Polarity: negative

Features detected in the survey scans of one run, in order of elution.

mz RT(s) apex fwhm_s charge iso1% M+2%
145.932 1103 1.5e1 3 - - -
480.713 1103 6.1e0 4 - - -
628.721 1103 4.1e0 4 - - -
612.702 1103 3.0e0 5 - - -
596.677 1103 3.0e0 4 - - -
221.879 1103 3.0e0 4 - - -
455.768 1103 5.1e0 5 - - -
508.719 1104 3.0e0 4 - - -
849.506 1104 2.0e0 4 - - -
152.899 1105 1.9e1 4 - - -
364.804 1105 1.0e1 4 - - -
703.619 1105 3.0e0 5 - - -
453.789 1106 1.3e1 4 - - -
482.786 1106 5.1e0 5 - - -
655.610 1106 3.0e0 4 - - -
100.953 1106 8.1e0 4 - - -
160.894 1106 7.7e0 4 - - -
458.756 1106 7.1e0 5 - - -
406.787 1106 4.1e0 5 - - -
260.874 1106 4.1e0 3 - - -
251.850 1106 2.0e0 4 - - -
145.877 1107 5.1e0 4 - - -
138.908 1107 3.0e0 3 - - -
206.976 1107 1.4e1 4 - - -
118.990 1107 9.1e0 3 - - -
352.863 1108 2.0e1 7 - - -
677.632 1108 4.1e0 3 - - -
488.691 1108 3.0e0 3 - - -
573.656 1108 3.0e0 4 - - -
653.694 1108 2.0e0 5 - - -
375.799 1109 3.0e0 6 - - -
623.659 1109 3.0e0 6 - - -
178.978 1109 1.7e1 3 - - -
625.654 1109 3.0e0 5 - - -
146.938 1110 3.7e1 23 - - -
105.936 1110 8.1e0 7 - - -
340.847 1110 5.1e0 4 - - -
175.859 1110 3.0e0 3 - - -
130.883 1110 7.1e0 6 - - -
115.918 1110 4.0e0 5 - - -
263.868 1111 3.1e1 11 - - -
116.926 1111 1.3e1 12 - - -
156.892 1111 1.0e1 3 - - -
765.559 1111 3.0e0 3 - - -
262.855 1111 2.3e1 3 - - -
196.892 1111 5.1e0 5 - - -
604.658 1111 3.0e0 6 - - -
103.920 1112 1.4e1 14 - - -
130.891 1112 5.1e0 6 - - -
176.876 1113 3.0e0 3 - - -
361.799 1113 3.0e0 5 - - -
183.017 1114 1.7e1 6 - - -
134.986 1114 1.4e1 5 - - -
156.888 1114 6.2e0 3 - - -
145.934 1114 1.2e1 8 - - -
129.934 1114 4.1e0 3 - - -
307.859 1115 1.7e1 4 - - -
118.952 1115 2.0e0 4 - - -
117.934 1115 4.1e0 6 - - -
671.662 1115 3.0e0 3 - - -
654.687 1115 3.0e0 4 - - -
700.646 1116 2.0e0 3 - - -
152.894 1117 1.5e1 8 - - -
118.995 1117 1.1e1 4 - - -
346.788 1117 4.8e0 8 - - -
173.871 1117 3.4e1 2 - - -
218.871 1117 1.3e1 8 - - -
129.879 1117 7.1e0 2 - - -
104.923 1117 6.1e0 4 - - -
100.930 1117 5.1e0 8 - - -
145.884 1117 4.1e0 4 - - -
508.732 1117 4.1e0 5 - - -
609.625 1117 3.0e0 4 - - -
483.762 1117 2.0e0 5 - - -
162.895 1118 1.6e1 9 - - -
105.933 1118 6.1e0 8 - - -
165.899 1118 5.1e0 3 - - -
288.796 1118 4.1e0 3 - - -
568.708 1118 3.0e0 4 - - -
156.893 1119 8.1e0 6 - - -
173.870 1119 2.5e1 3 - - -
100.930 1119 5.1e0 8 - - -
575.642 1119 3.0e0 4 - - -
180.984 1119 2.0e0 4 - - -
262.857 1120 2.0e1 4 - - -
206.976 1120 1.9e1 7 - - -
570.671 1120 4.1e0 4 - - -
116.928 1120 1.0e1 6 - - -
150.924 1120 5.1e0 2 - - -
479.730 1120 4.1e0 3 - - -
136.908 1121 5.1e0 4 - - -
129.882 1121 6.1e0 3 - - -
499.709 1121 3.0e0 4 - - -
134.985 1122 1.4e1 4 - - -
146.891 1122 7.5e0 7 - - -
334.787 1122 6.7e0 4 - - -
171.864 1122 4.9e0 3 - - -
387.786 1122 4.1e0 2 - - -
130.889 1122 5.1e0 6 - - -
159.894 1123 1.2e1 8 - - -
150.909 1123 8.1e0 5 - - -
118.992 1123 8.1e0 4 - - -
376.794 1123 4.1e0 6 - - -
478.723 1123 3.0e0 5 - - -
217.864 1123 2.0e1 10 - - -
129.888 1123 5.1e0 3 - - -
496.735 1123 4.1e0 4 - - -
484.779 1124 4.1e0 4 - - -
263.870 1124 2.3e1 7 - - -
174.877 1124 1.2e1 3 - - -
100.953 1124 5.6e0 3 - - -
152.898 1125 1.6e1 4 - - -
173.868 1125 2.0e1 3 - - -
250.826 1125 4.1e0 3 - - -
538.718 1126 4.1e0 10 - - -
115.921 1127 3.0e0 10 - - -
162.981 1127 1.4e1 15 - - -
352.851 1128 9.1e0 4 - - -
164.889 1128 6.1e0 3 - - -
128.931 1128 4.1e0 4 - - -
100.937 1128 9.1e0 4 - - -
456.727 1128 4.1e0 4 - - -
163.921 1128 4.1e0 6 - - -
173.871 1129 2.3e1 9 - - -
178.978 1129 9.7e0 4 - - -
143.930 1129 2.0e0 3 - - -
190.930 1130 2.2e1 3 - - -
162.889 1130 1.6e1 3 - - -
152.900 1130 1.0e1 4 - - -
136.909 1130 4.1e0 2 - - -
262.855 1131 1.4e1 4 - - -
134.986 1131 1.3e1 4 - - -
100.953 1131 4.1e0 4 - - -
118.942 1131 4.1e0 5 - - -
206.929 1131 4.1e0 4 - - -
173.872 1133 1.5e1 4 - - -
162.892 1133 1.2e1 4 - - -
100.930 1133 5.1e0 4 - - -
103.956 1133 2.0e0 6 - - -
144.940 1133 3.0e0 3 - - -
401.800 1133 3.0e0 7 - - -
183.014 1134 1.9e1 3 - - -
116.928 1135 1.7e1 16 - - -
217.866 1135 1.5e1 3 - - -
190.930 1136 2.1e1 4 - - -
164.896 1136 7.1e0 4 - - -
100.927 1137 4.1e0 4 - - -
144.870 1137 3.0e0 3 - - -
146.940 1138 2.7e1 8 - - -
158.889 1138 1.1e1 4 - - -
134.861 1138 4.1e0 2 - - -
105.938 1138 6.1e0 3 - - -
129.881 1138 6.1e0 4 - - -
689.644 1138 3.0e0 3 - - -
162.985 1139 1.8e1 7 - - -
262.859 1139 1.4e1 4 - - -
173.875 1140 2.1e1 5 - - -
140.896 1140 3.0e0 4 - - -
217.865 1141 1.3e1 5 - - -
154.898 1141 2.0e0 4 - - -
190.926 1141 1.9e1 5 - - -
183.018 1141 1.4e1 10 - - -
146.892 1141 8.6e0 6 - - -
611.686 1141 3.0e0 2 - - -
483.762 1141 2.0e0 5 - - -
118.995 1142 9.9e0 3 - - -
134.988 1142 1.5e1 8 - - -
469.778 1144 8.1e0 3 - - -
100.956 1144 3.0e0 3 - - -
263.869 1144 1.3e1 8 - - -
418.794 1144 3.0e0 3 - - -
206.973 1145 2.1e1 14 - - -
158.894 1145 7.1e0 12 - - -
178.978 1145 9.1e0 3 - - -
118.990 1145 8.7e0 4 - - -
350.835 1145 4.1e0 4 - - -
173.871 1146 1.9e1 5 - - -
300.877 1146 4.1e0 3 - - -
195.907 1146 2.0e0 5 - - -
145.932 1146 1.5e1 4 - - -
162.892 1147 1.3e1 12 - - -
136.915 1147 7.8e0 4 - - -
134.868 1148 6.1e0 3 - - -
140.900 1148 5.1e0 2 - - -
206.916 1148 3.4e0 8 - - -
144.948 1148 3.0e0 4 - - -
262.853 1148 9.1e0 5 - - -
172.873 1149 4.1e0 2 - - -
615.677 1149 5.1e0 4 - - -
613.704 1149 5.1e0 4 - - -
148.890 1150 3.0e0 6 - - -
144.891 1150 4.1e0 5 - - -
541.733 1151 2.0e0 4 - - -
217.864 1151 1.5e1 5 - - -
352.855 1151 1.0e1 5 - - -
294.841 1151 5.1e0 3 - - -
429.792 1151 4.1e0 5 - - -
118.997 1152 1.3e1 4 - - -
424.795 1152 6.1e0 6 - - -
152.900 1153 1.2e1 12 - - -
364.805 1153 5.1e0 3 - - -
206.847 1153 3.0e0 3 - - -
146.938 1154 1.8e1 10 - - -
173.870 1154 1.7e1 10 - - -
101.949 1154 4.1e0 5 - - -
658.620 1154 4.1e0 3 - - -
206.976 1154 1.9e1 4 - - -
103.923 1154 1.3e1 6 - - -
136.916 1154 2.0e0 5 - - -
103.916 1155 1.1e1 9 - - -
112.985 1155 3.0e0 4 - - -
145.931 1156 1.4e1 2 - - -
132.871 1156 5.1e0 5 - - -
164.901 1156 5.1e0 4 - - -
171.864 1156 3.0e0 4 - - -
190.929 1157 2.3e1 9 - - -
118.991 1157 8.7e0 12 - - -
101.944 1157 5.1e0 5 - - -
183.017 1157 1.8e1 6 - - -
178.976 1157 1.2e1 4 - - -
300.868 1157 4.1e0 4 - - -
306.842 1157 3.0e0 3 - - -
134.869 1159 9.1e0 9 - - -
218.870 1159 1.1e1 4 - - -
142.946 1159 3.0e0 4 - - -
136.908 1161 5.1e0 6 - - -
605.651 1161 3.0e0 3 - - -
101.940 1161 5.0e0 4 - - -
440.833 1161 4.1e0 2 - - -
100.930 1161 4.1e0 5 - - -
134.985 1162 1.7e1 12 - - -
178.979 1162 9.1e0 3 - - -
210.954 1162 5.1e0 5 - - -
183.014 1163 1.7e1 7 - - -
164.893 1163 7.3e0 2 - - -
173.874 1163 1.9e1 7 - - -
159.892 1163 9.1e0 4 - - -
156.899 1163 8.2e0 10 - - -
143.903 1163 5.1e0 3 - - -
100.954 1163 3.0e0 5 - - -
162.982 1164 1.6e1 5 - - -
190.929 1165 1.6e1 3 - - -
116.933 1165 1.2e1 4 - - -
114.941 1165 5.9e0 5 - - -
142.891 1165 3.0e0 4 - - -
206.974 1168 2.2e1 3 - - -
